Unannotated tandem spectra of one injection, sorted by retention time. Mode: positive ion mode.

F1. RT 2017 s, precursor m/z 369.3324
(95.0844,5)
(109.0998,4)
(135.1149,4)
(324.3220,45)
(327.0737,100)

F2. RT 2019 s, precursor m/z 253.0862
(95.0844,14)
(98.9830,6)
(108.9253,76)
(109.0998,13)
(116.9667,54)
(121.0985,5)
(123.1150,7)
(126.9353,14)
(132.9614,24)
(135.1151,6)
(149.1294,4)
(150.9539,16)
(150.9708,6)
(151.1457,4)
(168.9819,100)
(193.0006,16)
(195.0335,38)
(196.1675,8)
(197.1156,5)
(211.0282,6)
(229.9203,56)
(235.1261,5)
(235.1653,7)
(235.2004,7)
(239.9169,14)

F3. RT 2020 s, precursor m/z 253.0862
(109.1290,4)
(147.0423,4)
(168.9482,5)
(179.1553,5)
(193.0525,24)
(194.9814,100)
(210.9954,69)
(217.2415,18)
(235.1560,93)

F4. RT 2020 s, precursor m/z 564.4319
(104.1058,100)
(184.0708,18)
(564.4309,38)

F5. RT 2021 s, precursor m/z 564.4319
(270.2987,8)
(311.3090,5)
(364.3202,5)
(371.1084,4)
(477.4251,17)
(479.3244,7)
(487.5122,4)
(488.5935,6)
(503.4985,5)
(504.3631,12)
(505.4019,7)
(506.4636,11)
(513.5137,4)
(518.7162,5)
(528.4160,9)
(529.3260,4)
(534.4444,5)
(546.3509,31)
(547.4070,100)
(555.9200,6)

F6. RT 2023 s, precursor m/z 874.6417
(590.2115,8)
(688.5867,5)
(689.6981,100)
(704.6866,4)
(787.7113,15)
(788.5515,7)
(789.5459,8)
(790.2921,5)
(815.7080,5)
(816.4763,7)
(822.7800,4)
(838.8362,4)
(856.5327,12)
(857.5627,13)

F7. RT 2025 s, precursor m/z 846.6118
(466.4196,4)
(562.3718,9)
(564.3376,6)
(605.1927,9)
(639.7169,5)
(661.7624,100)
(726.3563,9)
(746.6577,4)
(748.6033,4)
(759.5753,14)
(761.5328,9)
(768.3380,5)
(787.5964,22)
(788.5120,5)
(810.2695,7)
(811.7186,8)
(818.6957,5)
(828.7112,37)
(829.7726,9)

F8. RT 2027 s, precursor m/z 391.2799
(71.0888,7)
(113.0989,28)
(148.9816,87)
(166.9548,18)
(261.0385,31)
(279.1093,100)

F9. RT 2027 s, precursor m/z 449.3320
(181.1109,5)
(249.2638,10)
(255.1886,13)
(275.1476,7)
(277.2161,6)
(290.1251,7)
(296.2438,5)
(303.1936,6)
(317.1008,6)
(322.2913,10)
(339.3212,5)
(361.9288,12)
(363.8540,6)
(381.0490,8)
(391.4760,5)
(392.9706,30)
(403.1318,9)
(403.8663,5)
(404.6504,8)
(405.2734,11)
(406.2348,6)
(407.2394,15)
(417.2809,5)
(421.3151,5)
(421.9753,7)
(431.2524,100)
(432.2486,42)
(433.0267,17)

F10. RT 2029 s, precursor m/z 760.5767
(183.9683,100)
(184.9541,5)
(281.0811,6)
(505.2585,8)
(575.5199,11)
(617.5241,54)
(742.5277,23)
(743.6099,85)

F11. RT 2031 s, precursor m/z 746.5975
(183.9579,100)
(219.1845,15)
(605.5048,18)
(728.5580,15)
(729.5325,14)

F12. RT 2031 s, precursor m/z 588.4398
(101.0585,11)
(111.0427,16)
(129.0530,13)
(157.1201,4)
(201.1094,21)
(313.2332,100)

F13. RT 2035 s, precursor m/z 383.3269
(95.0844,4)
(109.0998,4)
(121.0996,2)
(123.1150,2)
(135.1149,2)
(145.0989,2)
(147.1145,3)
(157.0988,3)
(159.1146,3)
(163.1098,1)
(171.1147,2)
(173.1307,2)
(175.1093,10)
(177.1251,2)
(189.1250,3)
(205.1916,2)
(211.1447,2)
(213.1607,2)
(219.2068,2)
(225.1602,2)
(239.1759,2)
(253.1921,3)
(257.1868,1)
(271.2015,2)
(323.2212,2)
(325.2833,2)
(365.3153,24)
(383.3261,100)

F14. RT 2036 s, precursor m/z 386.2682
(95.0480,24)
(101.0575,13)
(105.0324,31)
(107.1363,9)
(150.0182,11)
(297.2772,26)
(324.3213,31)
(325.3247,100)

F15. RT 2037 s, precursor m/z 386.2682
(164.1486,6)
(182.1911,8)
(192.1704,8)
(211.2242,12)
(247.3068,11)
(254.9880,9)
(256.3190,16)
(257.1694,10)
(265.2167,6)
(266.2808,6)
(279.2847,9)
(282.2792,10)
(287.3528,6)
(297.3150,41)
(301.2190,27)
(305.3768,22)
(324.2411,13)
(325.3428,61)
(326.0728,16)
(327.9114,8)
(341.9980,12)
(351.0442,19)
(352.2923,5)
(358.3174,18)
(367.1367,6)
(368.2465,100)
(369.2709,56)
(377.7315,11)

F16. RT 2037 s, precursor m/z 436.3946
(98.9830,100)
(208.9491,4)
(210.9470,25)
(212.9440,16)

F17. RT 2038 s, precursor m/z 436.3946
(211.0381,6)
(237.1287,8)
(238.1455,8)
(318.2817,4)
(321.9517,16)
(322.9686,46)
(323.9335,31)
(324.9296,85)
(325.9697,21)
(326.9199,8)
(338.8174,5)
(351.2666,6)
(361.0039,5)
(375.0478,4)
(376.2286,23)
(380.1551,7)
(391.3055,100)
(394.3853,5)
(401.2594,17)
(418.3478,29)
(419.3773,31)

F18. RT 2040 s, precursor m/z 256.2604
(150.1615,4)
(156.0595,7)
(170.0628,5)
(179.2198,5)
(192.1851,6)
(197.0919,12)
(208.1848,7)
(213.2503,6)
(214.2451,11)
(220.1617,10)
(221.1558,13)
(229.2306,5)
(238.2368,100)
(239.1838,30)

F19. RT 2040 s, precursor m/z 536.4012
(104.1058,16)
(117.0685,2)
(124.9982,1)
(149.0429,10)
(167.0534,2)
(181.0234,3)
(184.0709,4)
(221.0815,3)
(223.0605,2)
(239.0909,1)
(240.0962,5)
(281.0474,18)
(299.0579,19)
(341.0127,2)
(344.9725,3)
(359.0236,2)
(415.0314,13)
(503.1014,1)
(536.4001,100)

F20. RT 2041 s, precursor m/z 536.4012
(281.0241,25)
(503.1169,42)
(504.2351,5)
(518.5769,21)
(519.2078,100)
(520.2018,13)

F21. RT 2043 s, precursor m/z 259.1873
(129.0605,20)
(147.0421,100)
(153.0510,7)
(157.0013,15)
(161.0773,11)
(175.1137,9)
(185.2141,6)
(195.2166,9)
(198.9739,5)
(200.1472,6)
(217.0123,14)
(241.1515,83)
(242.1268,11)

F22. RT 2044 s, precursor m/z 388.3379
(296.3148,15)
(327.9344,8)
(330.0827,10)
(344.2465,6)
(370.3512,26)
(371.2032,100)

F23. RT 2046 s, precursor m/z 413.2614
(129.1100,6)
(255.1670,20)
(269.2658,25)
(273.1346,29)
(301.0943,100)
(313.2213,5)
(329.2213,6)
(339.2713,4)
(353.1576,9)
(355.1203,4)
(357.2062,5)
(377.1224,5)
(395.1772,21)
(396.3080,9)

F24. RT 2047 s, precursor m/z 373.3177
(128.9972,17)
(129.9712,16)
(131.0481,12)
(147.0419,21)
(147.9872,12)
(149.0137,15)
(187.1226,5)
(241.2000,9)
(242.1587,22)
(243.1464,25)
(259.1163,26)
(260.1575,74)
(261.1359,100)
(355.2841,9)
(356.1965,6)
(357.1978,16)

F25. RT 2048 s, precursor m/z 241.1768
(97.1061,5)
(98.8984,4)
(101.0261,5)
(113.1260,7)
(129.0892,6)
(151.1217,5)
(153.1158,6)
(177.2123,5)
(181.9167,4)
(195.1347,12)
(200.0391,5)
(205.2390,19)
(214.0697,9)
(223.1418,100)
(224.1897,13)

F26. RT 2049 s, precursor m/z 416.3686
(119.0841,100)
(296.3275,27)

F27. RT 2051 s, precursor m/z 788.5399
(111.0425,5)
(184.0709,100)
(201.1092,12)
(313.2332,48)
(401.2115,22)
(513.3345,8)

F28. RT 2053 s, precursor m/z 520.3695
(155.0082,6)
(348.3578,100)
(366.3683,47)
(446.3335,13)
(502.3582,18)
(520.3679,16)

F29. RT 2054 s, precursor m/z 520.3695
(348.3835,4)
(366.3739,33)
(502.3839,100)
(503.3217,13)

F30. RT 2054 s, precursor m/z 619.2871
(117.0087,100)
(147.0188,11)
(305.0902,10)
(361.1518,29)
(417.2141,13)
(451.1018,5)
(507.1635,8)
(533.2144,6)
(563.2248,6)
(589.2767,12)
(619.2870,91)

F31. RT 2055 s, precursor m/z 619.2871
(361.1096,8)
(417.2079,8)
(473.3145,5)
(507.1779,9)
(533.1697,5)
(563.2112,66)
(589.2697,100)

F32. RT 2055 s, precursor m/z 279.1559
(95.0846,10)
(109.0998,12)
(121.1003,12)
(123.1156,11)
(149.0215,100)
(243.2088,10)
(261.2182,18)

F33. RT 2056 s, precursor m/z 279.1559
(149.1078,15)
(165.1903,5)
(167.1003,18)
(205.0092,100)
(219.0767,10)
(221.1821,4)
(233.1951,5)
(251.1496,6)
(261.0959,32)

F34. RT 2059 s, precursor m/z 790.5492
(184.0805,4)
(515.4430,8)
(591.5416,5)
(605.6157,100)
(731.6033,30)
(758.6515,5)
(772.6326,9)
(773.5801,15)

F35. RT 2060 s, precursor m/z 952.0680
(549.5435,4)
(613.4047,10)
(687.6364,5)
(691.5592,6)
(865.5205,6)
(907.7225,4)
(933.7836,17)
(935.0070,100)

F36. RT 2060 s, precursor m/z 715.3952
(547.2089,20)
(603.2706,100)
(659.3319,66)
(715.3941,41)

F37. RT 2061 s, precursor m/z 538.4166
(104.1058,100)
(184.0707,19)
(538.4152,45)

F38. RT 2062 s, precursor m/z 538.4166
(168.0727,4)
(281.1533,4)
(283.1241,5)
(453.1852,5)
(477.2879,14)
(478.3061,9)
(479.3304,4)
(502.7129,4)
(505.2166,42)
(520.3748,36)
(521.2175,100)
(522.2442,6)

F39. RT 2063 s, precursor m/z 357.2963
(115.0376,44)
(227.9222,54)
(237.9172,16)
(267.9642,30)
(276.8116,8)
(286.8076,5)
(287.0034,16)
(316.8541,100)
(317.8569,4)
(326.8495,28)

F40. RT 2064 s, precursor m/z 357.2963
(113.1478,11)
(114.9814,34)
(132.9870,28)
(227.0992,31)
(245.1660,100)
(269.0535,10)
(283.3482,4)
(297.1756,9)
(298.3430,6)
(301.1652,7)
(315.2333,4)
(325.2202,6)
(339.1622,58)
(340.2190,16)

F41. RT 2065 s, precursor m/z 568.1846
(309.2127,4)
(371.0436,49)
(483.0782,4)
(507.4689,7)
(508.4613,8)
(519.1481,100)
(522.0780,5)
(533.3991,6)
(549.5190,8)
(550.4452,19)
(551.4876,21)

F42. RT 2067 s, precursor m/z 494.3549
(155.0083,4)
(322.3425,100)
(340.3528,40)
(420.3179,13)
(476.3427,19)
(494.3531,16)

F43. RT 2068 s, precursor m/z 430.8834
(98.9831,100)
(156.1362,9)
(174.1466,74)
(208.9504,37)
(210.9471,18)
(297.2749,49)
(298.2784,4)
(311.2903,7)
(320.9152,6)
(412.3749,4)

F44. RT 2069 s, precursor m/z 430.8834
(174.1277,20)
(208.9612,10)
(210.8967,5)
(297.2526,41)
(298.3528,10)
(311.2589,7)
(318.9224,55)
(320.9059,100)
(412.3734,5)
(413.2770,4)

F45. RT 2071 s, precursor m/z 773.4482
(184.0847,100)
(185.0263,27)
(441.2765,14)
(446.2549,13)
(463.1918,23)
(543.7404,17)
(554.2446,11)
(587.3512,18)
(611.3485,13)
(614.5058,16)
(627.2031,18)
(659.4094,18)
(661.3258,15)
(673.9379,9)
(675.5924,13)
(678.6495,26)
(688.7552,21)
(699.4988,20)
(713.6993,27)
(714.5874,85)
(715.4525,75)
(717.3665,15)
(731.1713,12)
(737.7792,16)
(755.0616,64)
(755.7893,31)
(756.7360,13)
(766.3612,10)

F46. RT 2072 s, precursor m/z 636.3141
(184.0426,14)
(199.1455,12)
(267.0259,9)
(349.3682,11)
(377.1291,8)
(454.2843,7)
(469.4547,7)
(475.9726,15)
(507.2893,7)
(516.4156,23)
(524.7828,10)
(538.3153,9)
(542.3298,25)
(544.4615,10)
(551.3131,28)
(551.9369,8)
(557.4528,8)
(576.0029,37)
(576.8637,8)
(579.1136,9)
(580.3919,31)
(600.5249,19)
(618.4760,67)
(619.4545,100)
(622.8788,11)
(624.9769,13)
(627.0451,16)
(628.0308,16)

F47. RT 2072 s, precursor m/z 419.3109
(106.1208,6)
(145.1642,6)
(149.0212,100)
(172.1923,6)
(327.1074,8)
(336.9446,7)
(401.1564,9)

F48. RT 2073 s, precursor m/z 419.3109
(85.0983,13)
(127.0725,51)
(149.1042,15)
(265.2737,8)
(275.0858,100)
(293.1195,41)
(334.1952,4)
(359.0968,7)
(383.2857,6)
(401.3465,31)
(402.2733,17)

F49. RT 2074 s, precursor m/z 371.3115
(101.0586,11)
(111.0428,28)
(116.9667,14)
(129.0531,33)
(147.0632,6)
(195.0336,100)
(268.9465,7)
(285.0068,5)
(310.9929,9)
(325.3260,7)
(329.0032,9)
(355.0651,5)

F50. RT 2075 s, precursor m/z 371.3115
(128.9710,23)
(147.0015,20)
(241.1192,31)
(259.1433,100)
(328.9881,9)
(353.1021,5)
(355.0716,20)

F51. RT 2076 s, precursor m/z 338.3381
(256.2087,100)
(278.1850,5)
(320.1651,11)
(321.2806,17)

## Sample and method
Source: Homo sapiens
Instrument: LTQ Orbitrap Velos
This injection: strain: Calu-3; material: cultured lung cells, lipid extract; method: lipidomics LC-MS/MS, positive mode, C18 column, LTQ Orbitrap Velos; treatment: mock infection; extract: MPLEx chloroform/methanol, organic phase (lipids); time: 48 h
Title: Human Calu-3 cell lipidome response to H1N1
